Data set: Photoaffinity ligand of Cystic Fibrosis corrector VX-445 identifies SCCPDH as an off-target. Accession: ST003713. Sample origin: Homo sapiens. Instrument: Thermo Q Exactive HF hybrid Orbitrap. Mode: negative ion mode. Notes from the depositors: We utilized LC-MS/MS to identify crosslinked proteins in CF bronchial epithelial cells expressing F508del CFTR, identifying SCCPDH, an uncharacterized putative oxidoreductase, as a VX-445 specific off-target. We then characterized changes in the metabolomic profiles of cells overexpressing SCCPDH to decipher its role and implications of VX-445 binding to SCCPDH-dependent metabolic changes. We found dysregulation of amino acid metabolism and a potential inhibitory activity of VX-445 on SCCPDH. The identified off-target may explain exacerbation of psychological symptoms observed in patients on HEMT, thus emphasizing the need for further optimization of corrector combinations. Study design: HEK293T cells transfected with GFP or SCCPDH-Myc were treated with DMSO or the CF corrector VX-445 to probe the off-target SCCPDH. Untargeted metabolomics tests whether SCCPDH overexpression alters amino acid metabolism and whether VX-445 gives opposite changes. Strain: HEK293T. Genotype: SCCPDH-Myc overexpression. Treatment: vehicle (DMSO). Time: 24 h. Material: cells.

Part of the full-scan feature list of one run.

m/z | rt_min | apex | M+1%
259.001 | 1.35 | 6.8e4 | -
257.139 | 1.35 | 4.6e4 | -
127.039 | 1.35 | 4.1e4 | -
276.991 | 1.35 | 3.8e4 | -
202.993 | 1.35 | 3.2e4 | -
301.012 | 1.35 | 2.9e4 | -
393.177 | 1.35 | 2.9e4 | -
271.001 | 1.35 | 2.8e4 | -
137.060 | 1.35 | 2.5e4 | -
201.113 | 1.36 | 1.4e5 | 13
345.155 | 1.36 | 1.2e5 | 20
317.124 | 1.36 | 1.1e5 | 16
173.118 | 1.36 | 8.7e4 | -
407.192 | 1.36 | 7.2e4 | -
481.229 | 1.36 | 4.4e4 | -
465.234 | 1.36 | 4.2e4 | -
162.982 | 1.36 | 3.4e4 | -
421.208 | 1.36 | 3.4e4 | -
277.184 | 1.36 | 2.8e4 | -
537.018 | 1.36 | 2.4e4 | -
190.993 | 1.36 | 2.4e4 | -
331.002 | 1.36 | 2.3e4 | -
241.108 | 1.36 | 1.1e5 | -
289.129 | 1.36 | 1.0e5 | 17
391.198 | 1.36 | 6.8e4 | 21
347.171 | 1.36 | 3.6e4 | -
415.021 | 1.36 | 3.3e4 | -
286.996 | 1.36 | 3.0e4 | -
567.267 | 1.36 | 2.7e4 | -
332.998 | 1.36 | 2.4e4 | -
467.014 | 1.36 | 2.2e4 | -
317.161 | 1.37 | 7.8e4 | -
379.161 | 1.37 | 3.1e4 | -
395.015 | 1.37 | 2.3e4 | -
273.135 | 1.37 | 8.0e4 | -
319.002 | 1.37 | 4.2e4 | -
271.119 | 1.37 | 4.0e4 | -
403.021 | 1.37 | 2.3e4 | -
108.045 | 1.38 | 2.6e4 | -
132.990 | 1.38 | 2.5e4 | -
228.160 | 1.38 | 1.9e5 | 11
194.988 | 1.38 | 4.0e4 | -
289.012 | 1.38 | 2.4e4 | -
269.140 | 1.38 | 2.3e4 | -
125.096 | 1.39 | 3.4e4 | -
135.970 | 1.40 | 7.8e4 | -
159.102 | 1.40 | 4.5e4 | -
331.140 | 1.40 | 4.4e4 | -
329.161 | 1.40 | 3.7e4 | -
236.096 | 1.40 | 9.9e4 | -
185.081 | 1.41 | 8.3e4 | -
255.124 | 1.41 | 2.2e4 | -
106.040 | 1.42 | 1.2e5 | -
180.878 | 1.42 | 5.3e4 | -
178.880 | 1.43 | 1.0e5 | -
170.985 | 1.43 | 6.6e4 | -
162.998 | 1.43 | 4.2e4 | -
235.000 | 1.43 | 2.5e4 | -
740.548 | 1.43 | 2.0e5 | 43
287.114 | 1.43 | 3.7e4 | -
249.153 | 1.44 | 2.5e4 | -
160.062 | 1.44 | 2.4e4 | -
173.081 | 1.44 | 2.3e5 | 9
144.991 | 1.44 | 6.2e4 | -
351.009 | 1.44 | 5.0e4 | -
209.004 | 1.44 | 4.6e4 | -
229.108 | 1.44 | 4.2e4 | -
157.872 | 1.44 | 3.2e4 | -
223.020 | 1.44 | 2.8e4 | -
259.119 | 1.45 | 1.0e5 | -
255.088 | 1.45 | 6.5e4 | -
171.066 | 1.45 | 6.0e4 | -
200.129 | 1.45 | 5.6e4 | -
747.520 | 1.45 | 3.9e4 | -
297.171 | 1.45 | 3.9e4 | -
482.176 | 1.45 | 2.4e4 | -
169.086 | 1.45 | 2.4e4 | -
212.998 | 1.45 | 2.2e4 | -
155.873 | 1.45 | 9.4e4 | -
215.092 | 1.45 | 7.8e4 | -
225.007 | 1.45 | 3.1e4 | -
203.092 | 1.45 | 2.6e4 | -
802.563 | 1.45 | 7.7e4 | 42
261.134 | 1.45 | 6.1e4 | -
127.076 | 1.45 | 3.4e4 | -
714.510 | 1.45 | 3.3e4 | -
746.515 | 1.45 | 2.9e4 | -
776.547 | 1.46 | 1.3e5 | 40
513.019 | 1.46 | 3.8e4 | -
373.112 | 1.46 | 2.2e4 | -
797.606 | 1.46 | 8.0e4 | 46
499.163 | 1.46 | 4.5e4 | -
747.568 | 1.46 | 3.9e4 | 45
434.991 | 1.46 | 2.9e4 | -
545.026 | 1.46 | 2.7e4 | -
541.014 | 1.46 | 2.7e4 | -
409.273 | 1.46 | 2.6e4 | -
432.996 | 1.46 | 2.5e4 | -
722.515 | 1.46 | 2.3e4 | -
748.530 | 1.46 | 2.3e4 | -
528.274 | 1.47 | 7.6e4 | 30
483.152 | 1.47 | 7.2e4 | 30
241.072 | 1.47 | 6.4e4 | -
594.342 | 1.47 | 5.5e4 | 38
568.363 | 1.47 | 3.6e4 | -
750.531 | 1.47 | 3.6e4 | 50
531.010 | 1.47 | 2.8e4 | -
409.236 | 1.47 | 2.6e4 | -
694.432 | 1.47 | 2.5e4 | -
506.289 | 1.47 | 1.9e5 | 28
566.347 | 1.47 | 1.0e5 | 27
391.289 | 1.47 | 7.0e4 | 34
449.007 | 1.47 | 5.8e4 | -
552.274 | 1.47 | 5.3e4 | 42
371.059 | 1.47 | 4.6e4 | -
364.995 | 1.47 | 4.6e4 | -
538.316 | 1.47 | 4.3e4 | 42
226.978 | 1.47 | 4.1e4 | -
495.029 | 1.47 | 3.9e4 | -
185.027 | 1.47 | 3.2e4 | -
466.997 | 1.47 | 3.1e4 | -
491.017 | 1.47 | 3.1e4 | -
526.352 | 1.47 | 2.9e4 | -
452.278 | 1.47 | 2.5e4 | -
436.283 | 1.47 | 2.4e4 | -
485.338 | 1.48 | 2.1e5 | 24
540.331 | 1.48 | 1.3e5 | 27
93.034 | 1.48 | 7.9e4 | -
417.000 | 1.48 | 6.3e4 | -
478.258 | 1.48 | 5.7e4 | -
463.023 | 1.48 | 5.6e4 | -
481.013 | 1.48 | 4.9e4 | -
511.183 | 1.48 | 4.3e4 | -
477.038 | 1.48 | 3.7e4 | -
415.005 | 1.48 | 3.6e4 | -
554.290 | 1.48 | 3.4e4 | -
444.995 | 1.48 | 3.2e4 | -
499.004 | 1.48 | 3.2e4 | -
790.562 | 1.48 | 3.1e4 | -
527.035 | 1.48 | 2.9e4 | -
285.126 | 1.48 | 2.8e4 | -
566.311 | 1.48 | 2.7e4 | -
447.011 | 1.48 | 2.6e4 | -
568.326 | 1.48 | 2.5e4 | -
526.258 | 1.48 | 2.4e4 | -
247.119 | 1.48 | 2.2e4 | -
137.024 | 1.48 | 1.9e5 | 7
207.012 | 1.48 | 1.8e5 | 13
186.113 | 1.48 | 1.7e5 | 9
224.803 | 1.48 | 7.3e4 | -
572.385 | 1.48 | 6.2e4 | -
199.170 | 1.48 | 6.0e4 | -
478.294 | 1.48 | 5.2e4 | 30
249.078 | 1.48 | 4.5e4 | -
480.310 | 1.48 | 3.8e4 | -
226.801 | 1.48 | 3.7e4 | -
509.008 | 1.48 | 3.3e4 | -
210.884 | 1.48 | 2.9e4 | -
173.046 | 1.48 | 2.9e4 | -
365.008 | 1.48 | 2.8e4 | -
252.994 | 1.48 | 2.6e4 | -
309.102 | 1.48 | 2.5e4 | -
382.999 | 1.48 | 2.4e4 | -
473.027 | 1.48 | 2.4e4 | -
429.019 | 1.48 | 2.3e4 | -
159.066 | 1.49 | 2.1e5 | 9
431.016 | 1.49 | 7.8e4 | -
413.025 | 1.49 | 5.6e4 | -
126.904 | 1.49 | 5.4e4 | -
509.288 | 1.49 | 5.0e4 | -
445.032 | 1.49 | 4.7e4 | -
427.005 | 1.49 | 4.7e4 | -
136.862 | 1.49 | 4.6e4 | -
394.999 | 1.49 | 4.0e4 | -
459.011 | 1.49 | 4.0e4 | -
331.023 | 1.49 | 3.9e4 | -
362.993 | 1.49 | 3.3e4 | -
159.007 | 1.49 | 3.0e4 | -
287.084 | 1.49 | 2.8e4 | -
395.257 | 1.49 | 2.7e4 | -
523.023 | 1.49 | 2.5e4 | -
461.007 | 1.49 | 2.5e4 | -
346.998 | 1.49 | 2.4e4 | -
412.989 | 1.49 | 2.4e4 | -
534.320 | 1.49 | 2.2e4 | -
399.010 | 1.49 | 8.9e4 | -
134.864 | 1.49 | 8.9e4 | -
134.865 | 1.49 | 6.1e4 | -
349.013 | 1.49 | 5.7e4 | -
171.012 | 1.49 | 5.6e4 | -
317.007 | 1.49 | 5.0e4 | -
334.998 | 1.49 | 4.7e4 | -
285.001 | 1.49 | 4.5e4 | -
377.008 | 1.49 | 2.9e4 | -
427.041 | 1.49 | 2.8e4 | -
395.035 | 1.49 | 2.7e4 | -
443.016 | 1.49 | 2.5e4 | -
132.867 | 1.49 | 1.7e5 | -
381.019 | 1.49 | 7.8e4 | -
115.076 | 1.49 | 6.4e4 | -
